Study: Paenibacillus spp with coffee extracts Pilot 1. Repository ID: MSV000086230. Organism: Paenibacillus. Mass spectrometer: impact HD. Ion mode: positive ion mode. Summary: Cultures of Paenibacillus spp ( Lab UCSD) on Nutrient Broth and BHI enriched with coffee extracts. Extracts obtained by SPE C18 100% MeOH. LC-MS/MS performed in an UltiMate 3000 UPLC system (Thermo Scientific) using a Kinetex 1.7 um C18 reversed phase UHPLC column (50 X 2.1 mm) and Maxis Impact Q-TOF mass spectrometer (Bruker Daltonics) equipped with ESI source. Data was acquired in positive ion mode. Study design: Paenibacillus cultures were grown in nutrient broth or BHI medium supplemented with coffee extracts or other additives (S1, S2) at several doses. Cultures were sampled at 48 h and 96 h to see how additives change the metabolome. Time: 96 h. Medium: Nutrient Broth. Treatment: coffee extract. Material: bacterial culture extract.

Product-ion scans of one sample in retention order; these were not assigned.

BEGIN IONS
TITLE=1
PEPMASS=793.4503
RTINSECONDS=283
195.063 25
275.160 21
337.261 43
454.740 21
600.369 16
631.070 19
646.382 252
647.384 97
648.392 21
791.455 31
793.452 999
END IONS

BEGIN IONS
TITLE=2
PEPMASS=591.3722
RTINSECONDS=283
110.035 76
171.050 50
195.064 90
211.121 54
319.189 65
342.901 56
365.196 265
366.196 79
381.203 38
424.897 38
432.281 40
433.287 38
454.740 37
478.285 611
479.288 188
480.291 56
588.409 39
591.372 999
END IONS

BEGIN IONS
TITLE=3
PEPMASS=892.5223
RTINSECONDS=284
320.148 9
321.148 8
325.198 9
477.300 10
545.367 9
568.314 8
681.403 8
745.450 185
746.456 60
747.453 17
892.521 999
END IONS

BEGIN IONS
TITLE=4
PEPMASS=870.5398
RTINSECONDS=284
70.022 40
86.057 257
155.052 147
297.202 160
320.147 997
321.151 178
325.199 982
326.202 213
410.292 47
433.237 102
438.289 999
439.293 236
551.376 155
552.379 68
END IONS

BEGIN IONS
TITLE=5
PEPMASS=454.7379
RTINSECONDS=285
120.048 416
121.051 55
290.161 64
329.684 95
330.185 52
332.179 98
349.174 46
352.688 479
353.189 201
353.689 67
358.195 109
381.200 999
381.701 453
382.202 111
454.738 188
END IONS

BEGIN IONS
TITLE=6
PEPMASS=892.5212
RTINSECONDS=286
320.146 16
352.253 8
438.292 6
455.223 8
545.367 8
745.450 156
746.452 55
747.450 13
892.521 999
END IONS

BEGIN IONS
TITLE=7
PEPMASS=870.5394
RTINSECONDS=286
70.022 49
86.057 289
155.053 188
223.086 41
297.201 149
320.147 813
321.150 134
325.199 999
326.202 197
433.238 82
438.290 773
439.293 203
551.377 114
552.380 60
END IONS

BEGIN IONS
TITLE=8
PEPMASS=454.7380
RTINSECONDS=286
120.047 649
276.139 63
329.680 83
332.176 85
332.680 88
349.677 79
352.687 516
353.190 228
353.689 66
358.196 90
358.697 165
373.215 141
381.201 999
381.700 521
382.202 179
383.198 71
411.228 65
454.740 207
END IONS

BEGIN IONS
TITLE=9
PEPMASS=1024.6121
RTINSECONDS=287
195.064 25
911.520 33
1024.612 999
END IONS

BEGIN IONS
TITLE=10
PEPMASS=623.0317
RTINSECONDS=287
287.932 54
289.928 79
290.912 60
331.941 147
351.949 108
353.944 53
393.962 253
395.957 53
413.969 171
415.963 143
455.982 210
457.977 71
475.988 260
477.985 410
540.003 999
541.004 98
558.014 343
623.031 769
END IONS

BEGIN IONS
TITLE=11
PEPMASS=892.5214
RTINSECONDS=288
86.057 9
235.123 28
239.160 9
295.189 8
320.147 32
321.149 12
348.219 31
439.293 9
455.219 10
461.306 36
462.312 12
545.367 7
568.307 7
574.394 9
745.450 134
746.452 47
747.456 14
892.521 999
END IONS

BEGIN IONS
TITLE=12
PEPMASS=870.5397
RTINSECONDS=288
70.023 42
86.057 299
155.052 114
297.203 132
320.147 783
321.149 194
325.199 999
326.201 149
410.292 63
433.234 76
438.289 795
439.291 155
551.378 89
END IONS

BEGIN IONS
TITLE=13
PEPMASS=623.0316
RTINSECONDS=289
269.919 53
287.932 54
289.929 87
331.941 156
333.938 50
351.948 93
393.962 258
395.958 54
413.970 174
415.965 180
455.982 224
457.978 73
475.989 252
477.985 391
540.003 999
541.006 90
558.014 317
623.032 714
END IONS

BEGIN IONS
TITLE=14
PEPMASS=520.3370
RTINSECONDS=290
86.057 147
104.071 208
124.968 100
163.018 44
184.048 999
185.054 42
195.065 121
240.086 41
359.839 42
502.323 44
520.332 113
END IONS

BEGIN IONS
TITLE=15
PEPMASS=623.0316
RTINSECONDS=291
289.928 79
290.912 63
331.941 123
351.948 112
353.944 65
373.954 51
393.962 270
395.957 56
413.969 174
415.966 131
455.981 238
457.978 71
475.989 253
477.985 445
540.003 999
541.006 84
558.015 340
623.032 717
END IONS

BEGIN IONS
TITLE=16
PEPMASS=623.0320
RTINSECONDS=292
287.931 60
289.929 89
290.912 63
329.947 50
331.942 148
351.949 112
353.944 53
393.962 259
413.970 158
415.966 137
455.982 231
457.977 74
475.989 253
477.984 441
540.004 999
541.005 94
558.015 345
623.032 687
END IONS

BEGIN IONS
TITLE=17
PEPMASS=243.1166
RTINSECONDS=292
93.030 46
98.023 59
98.938 999
116.952 466
120.048 132
124.053 87
134.965 208
152.980 120
154.043 94
243.118 98
END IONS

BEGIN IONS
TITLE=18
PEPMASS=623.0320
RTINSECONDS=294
269.921 52
289.929 84
290.913 52
331.942 147
333.938 61
351.948 95
373.955 59
393.962 229
413.969 157
415.964 156
455.982 214
457.977 63
475.988 253
477.985 379
540.003 999
541.007 97
558.015 317
623.032 690
END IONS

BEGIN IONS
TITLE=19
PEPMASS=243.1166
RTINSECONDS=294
98.938 999
116.952 256
120.047 120
134.965 207
154.047 128
END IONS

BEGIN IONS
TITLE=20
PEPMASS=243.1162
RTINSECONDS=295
70.021 49
98.938 999
116.952 573
117.957 40
120.047 117
124.055 50
134.965 223
154.044 61
172.084 75
END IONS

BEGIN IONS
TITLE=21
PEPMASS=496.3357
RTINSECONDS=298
86.058 86
104.071 184
124.966 66
184.049 999
185.050 86
195.064 83
264.935 43
496.338 43
END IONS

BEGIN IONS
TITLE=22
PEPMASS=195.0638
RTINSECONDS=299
83.020 91
110.036 290
123.010 194
138.035 999
195.064 264
END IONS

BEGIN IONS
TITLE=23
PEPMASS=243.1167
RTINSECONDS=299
70.022 45
98.938 999
116.952 362
120.049 99
124.054 46
134.967 187
139.970 41
148.056 62
152.979 85
154.045 107
END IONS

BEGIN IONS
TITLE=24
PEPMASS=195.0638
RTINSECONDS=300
83.020 94
110.037 254
123.009 173
138.035 999
139.038 50
195.064 268
END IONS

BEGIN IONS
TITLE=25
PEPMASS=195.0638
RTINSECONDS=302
83.020 79
109.004 46
110.036 261
123.009 166
138.035 999
195.063 253
END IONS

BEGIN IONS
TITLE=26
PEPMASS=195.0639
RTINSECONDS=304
83.021 74
109.004 58
110.036 212
123.009 189
138.035 999
195.064 265
END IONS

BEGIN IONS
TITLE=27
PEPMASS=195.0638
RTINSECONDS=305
83.020 62
109.004 45
110.036 272
123.010 163
138.035 999
195.064 260
END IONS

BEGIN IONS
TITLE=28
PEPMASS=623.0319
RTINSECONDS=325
269.920 53
287.932 54
289.928 93
329.945 57
331.941 153
351.949 86
353.944 60
393.962 267
413.968 184
415.965 151
455.981 223
457.977 64
475.989 268
477.983 411
540.003 999
541.006 88
558.014 339
623.032 699
END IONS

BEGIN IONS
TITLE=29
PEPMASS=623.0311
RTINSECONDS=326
269.920 47
287.932 50
289.927 89
331.941 156
351.950 70
353.944 55
393.961 218
395.959 50
413.968 160
415.964 134
455.980 192
457.977 62
475.989 232
477.984 368
540.003 999
541.005 97
558.015 305
623.031 740
END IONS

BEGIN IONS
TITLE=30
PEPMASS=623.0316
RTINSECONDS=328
269.921 55
287.932 53
289.928 79
331.942 158
351.950 101
353.944 59
393.962 263
395.960 59
413.969 160
415.964 133
455.981 207
457.978 60
475.989 243
477.984 413
540.003 999
541.008 79
558.015 304
623.032 649
END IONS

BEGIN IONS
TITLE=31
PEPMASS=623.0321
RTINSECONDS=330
269.922 72
287.932 62
289.928 75
331.940 139
333.938 58
351.949 106
393.962 288
395.960 56
413.968 170
415.966 132
455.980 191
457.978 78
475.989 272
477.984 375
540.004 999
541.007 86
558.016 343
623.032 702
END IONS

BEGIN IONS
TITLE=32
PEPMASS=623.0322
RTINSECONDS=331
287.932 49
289.927 64
290.913 57
329.945 53
331.942 135
351.947 108
393.961 265
395.956 46
413.969 153
415.965 162
455.982 223
457.978 76
475.988 221
477.983 424
540.003 999
541.004 91
558.015 302
623.032 717
END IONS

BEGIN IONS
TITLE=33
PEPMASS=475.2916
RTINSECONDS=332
104.955 154
186.969 59
251.028 999
252.031 165
307.095 874
308.098 214
363.162 645
364.163 138
473.338 297
END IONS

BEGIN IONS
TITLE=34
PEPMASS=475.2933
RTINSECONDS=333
104.956 59
186.970 41
251.028 999
252.032 155
269.043 42
307.095 973
308.098 184
363.162 651
364.167 172
365.164 45
419.227 59
473.335 120
END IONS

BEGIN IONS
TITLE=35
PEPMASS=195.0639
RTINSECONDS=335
83.021 86
109.004 41
110.036 257
123.009 151
138.035 999
195.063 224
END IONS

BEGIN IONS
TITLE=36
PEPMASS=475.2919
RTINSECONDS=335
228.961 41
251.028 999
252.032 176
307.094 877
308.099 212
363.161 527
364.166 165
473.341 81
END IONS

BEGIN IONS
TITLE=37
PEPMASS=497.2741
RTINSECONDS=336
104.956 222
172.953 72
186.971 218
195.063 49
441.209 229
442.212 130
497.274 999
END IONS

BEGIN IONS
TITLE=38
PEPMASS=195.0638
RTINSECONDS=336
83.020 112
109.005 56
110.036 247
123.010 172
138.035 999
195.064 252
END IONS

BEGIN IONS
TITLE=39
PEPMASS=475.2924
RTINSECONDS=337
251.029 999
252.032 152
307.095 717
308.098 198
363.161 541
364.167 175
END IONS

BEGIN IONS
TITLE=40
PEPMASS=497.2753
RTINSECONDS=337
104.956 133
128.924 26
166.979 21
172.952 22
186.970 122
195.061 22
385.142 38
386.145 26
441.209 395
442.215 148
497.275 999
END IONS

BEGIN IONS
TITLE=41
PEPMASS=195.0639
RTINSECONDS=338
83.019 82
109.004 58
110.035 249
123.009 135
138.035 999
195.063 261
END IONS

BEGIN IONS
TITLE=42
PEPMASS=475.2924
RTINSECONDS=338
251.028 999
252.032 150
307.095 730
308.099 154
363.162 451
364.164 175
END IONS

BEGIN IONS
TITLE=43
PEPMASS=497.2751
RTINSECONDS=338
104.956 92
172.951 26
182.926 25
186.969 139
264.936 42
268.982 29
441.210 421
442.217 107
443.205 26
459.219 28
497.274 999
END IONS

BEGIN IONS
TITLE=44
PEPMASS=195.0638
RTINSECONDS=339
83.020 60
110.036 232
123.010 151
138.035 999
195.064 242
END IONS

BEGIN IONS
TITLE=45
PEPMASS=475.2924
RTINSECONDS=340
251.028 999
252.032 171
307.095 815
308.099 151
363.161 589
364.162 150
END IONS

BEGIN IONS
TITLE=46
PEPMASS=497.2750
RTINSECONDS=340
104.957 100
128.920 38
172.954 61
186.970 180
188.942 43
385.140 49
441.210 325
442.211 118
497.274 999
END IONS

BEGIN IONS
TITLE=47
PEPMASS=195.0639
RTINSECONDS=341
83.020 82
109.004 44
110.036 273
123.010 172
138.035 999
139.038 59
195.064 308
END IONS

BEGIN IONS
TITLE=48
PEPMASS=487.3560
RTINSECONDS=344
104.957 109
172.953 31
186.969 46
251.029 33
268.981 33
307.094 32
485.104 84
487.356 999
END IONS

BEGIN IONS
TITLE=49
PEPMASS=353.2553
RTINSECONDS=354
104.957 999
148.982 57
186.970 210
268.980 56
331.206 82
336.107 49
353.255 137
END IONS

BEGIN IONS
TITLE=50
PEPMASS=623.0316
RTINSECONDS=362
228.963 53
269.919 51
287.933 46
289.929 68
331.941 128
333.937 57
351.948 75
393.962 217
413.971 127
415.965 141
455.980 174
457.975 69
475.990 212
477.984 354
540.003 999
541.005 84
558.014 340
623.031 727
END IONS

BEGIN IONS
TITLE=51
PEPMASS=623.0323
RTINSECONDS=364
125.959 53
269.919 51
289.928 95
290.913 54
331.942 135
351.947 119
353.946 53
393.962 254
413.970 151
415.965 152
455.982 195
457.979 58
475.989 230
477.984 389
540.003 999
541.005 91
558.014 410
623.033 876
END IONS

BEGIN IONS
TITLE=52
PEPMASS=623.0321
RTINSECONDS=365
228.965 72
287.932 70
289.930 98
331.941 153
351.948 78
373.955 62
393.962 268
395.958 56
413.969 155
415.965 163
455.981 206
457.976 61
475.988 230
477.984 399
540.004 999
541.005 137
558.014 363
623.033 793
END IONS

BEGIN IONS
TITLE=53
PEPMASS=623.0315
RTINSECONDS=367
228.962 85
289.928 80
291.925 55
331.942 157
351.948 108
353.945 54
373.957 67
393.962 257
413.969 164
415.965 159
455.982 204
457.979 62
475.990 237
477.985 341
540.003 999
541.005 104
558.014 323
623.031 765
END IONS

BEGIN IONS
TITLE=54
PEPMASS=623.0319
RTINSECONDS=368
228.962 64
287.934 56
289.927 90
311.933 55
331.941 130
351.951 89
353.943 50
393.962 233
413.970 173
415.964 155
455.981 226
457.977 58
475.988 245
477.985 409
540.004 999
541.008 83
558.015 359
623.032 718
END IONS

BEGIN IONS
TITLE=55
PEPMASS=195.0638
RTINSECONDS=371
83.020 81
109.004 58
110.036 273
123.010 138
138.035 999
195.064 234
END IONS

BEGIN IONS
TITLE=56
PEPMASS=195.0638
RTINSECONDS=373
69.002 42
83.020 48
109.004 56
110.036 323
123.009 168
138.035 999
195.064 223
END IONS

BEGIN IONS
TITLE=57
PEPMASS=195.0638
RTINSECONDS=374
83.020 107
109.004 55
110.037 328
123.009 168
138.035 999
195.064 277
END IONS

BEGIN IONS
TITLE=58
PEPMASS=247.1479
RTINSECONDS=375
104.958 40
107.025 65
120.049 108
124.054 999
148.057 254
154.045 67
END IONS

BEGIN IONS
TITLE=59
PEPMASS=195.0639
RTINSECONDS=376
83.020 86
109.003 42
110.036 323
123.009 142
138.035 999
139.040 42
195.064 204
END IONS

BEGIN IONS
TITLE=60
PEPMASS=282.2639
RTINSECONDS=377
79.014 432
81.029 362
88.035 524
100.037 491
102.054 999
109.066 718
121.069 410
130.093 410
149.105 383
END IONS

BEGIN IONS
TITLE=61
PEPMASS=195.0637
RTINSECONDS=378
83.021 94
110.036 254
123.009 144
138.035 999
139.039 46
195.063 221
END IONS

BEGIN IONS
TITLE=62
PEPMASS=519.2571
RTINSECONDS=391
104.954 36
123.083 81
128.922 34
182.868 22
184.864 113
186.971 37
226.856 22
228.965 26
444.376 48
445.383 21
446.391 78
447.401 20
517.460 41
519.257 999
END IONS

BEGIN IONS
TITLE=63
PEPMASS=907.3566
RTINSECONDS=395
515.193 14
907.355 999
END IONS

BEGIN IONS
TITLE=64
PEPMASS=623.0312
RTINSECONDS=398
289.927 70
331.943 110
351.948 83
393.961 253
413.971 162
415.963 141
455.982 238
457.977 95
475.987 192
477.984 335
478.976 54
540.004 999
541.005 104
558.015 345
620.411 174
620.911 96
621.417 77
623.030 783
END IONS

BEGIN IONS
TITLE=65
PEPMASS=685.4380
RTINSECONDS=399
184.864 42
186.970 11
214.951 10
226.859 15
228.964 24
266.872 11
346.777 23
519.261 107
520.263 38
554.880 11
665.958 13
666.206 14
682.425 11
685.437 999
END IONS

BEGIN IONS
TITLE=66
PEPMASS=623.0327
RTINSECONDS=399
269.920 70
289.929 62
331.940 132
351.949 82
373.954 55
393.963 257
413.968 154
415.965 153
455.981 217
457.974 65
475.988 211
477.984 413
540.002 999
541.002 88
558.013 297
620.406 86
620.911 62
623.031 664
END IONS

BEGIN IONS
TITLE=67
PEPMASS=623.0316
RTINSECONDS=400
125.958 61
184.864 76
269.920 62
331.942 150
349.956 56
351.950 119
393.961 234
413.968 167
415.962 180
455.981 245
475.990 239
477.984 428
540.005 999
541.007 88
558.016 347
620.410 94
620.914 90
623.031 723
END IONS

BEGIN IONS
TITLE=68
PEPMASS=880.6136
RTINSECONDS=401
184.866 34
228.961 58
254.961 35
322.699 44
346.775 38
351.209 33
380.238 35
409.262 55
413.260 61
467.304 42
525.347 64
525.849 48
554.370 66
796.592 33
840.333 71
840.583 43
878.101 39
880.612 999
END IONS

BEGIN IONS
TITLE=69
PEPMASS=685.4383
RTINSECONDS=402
107.931 12
162.876 9
184.863 57
186.979 14
228.962 30
284.793 16
346.781 11
519.255 82
520.260 44
598.389 9
666.191 17
666.689 10
683.430 15
685.438 999
END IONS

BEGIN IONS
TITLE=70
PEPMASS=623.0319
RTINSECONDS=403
269.918 78
289.927 91
290.911 67
331.939 82
351.949 115
353.945 60
373.952 70
393.960 300
413.969 113
415.965 126
455.981 210
457.980 96
475.987 277
477.984 422
540.002 999
541.007 117
558.015 366
623.032 866
END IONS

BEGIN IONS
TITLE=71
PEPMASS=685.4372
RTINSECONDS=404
104.956 15
176.038 10
179.046 12
184.864 41
186.969 15
228.963 32
268.985 10
346.777 17
519.257 119
520.261 32
612.417 9
685.436 999
END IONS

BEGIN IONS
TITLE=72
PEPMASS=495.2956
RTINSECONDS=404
104.956 71
184.863 210
186.971 65
266.876 42
284.802 56
301.124 69
329.232 47
413.260 113
414.264 41
495.296 999
END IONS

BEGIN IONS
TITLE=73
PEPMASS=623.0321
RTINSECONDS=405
184.862 53
289.927 91
331.941 126
351.951 101
373.957 66
391.972 53
393.962 223
395.960 67
413.969 128
415.966 160
455.980 210
457.976 70
475.987 200
477.984 360
540.003 999
541.007 96
558.014 289
623.030 660
END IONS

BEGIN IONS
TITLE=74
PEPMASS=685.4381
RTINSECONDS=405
184.863 38
204.915 7
228.964 15
254.967 7
346.777 8
484.737 8
519.255 67
520.253 30
666.198 9
685.436 999
END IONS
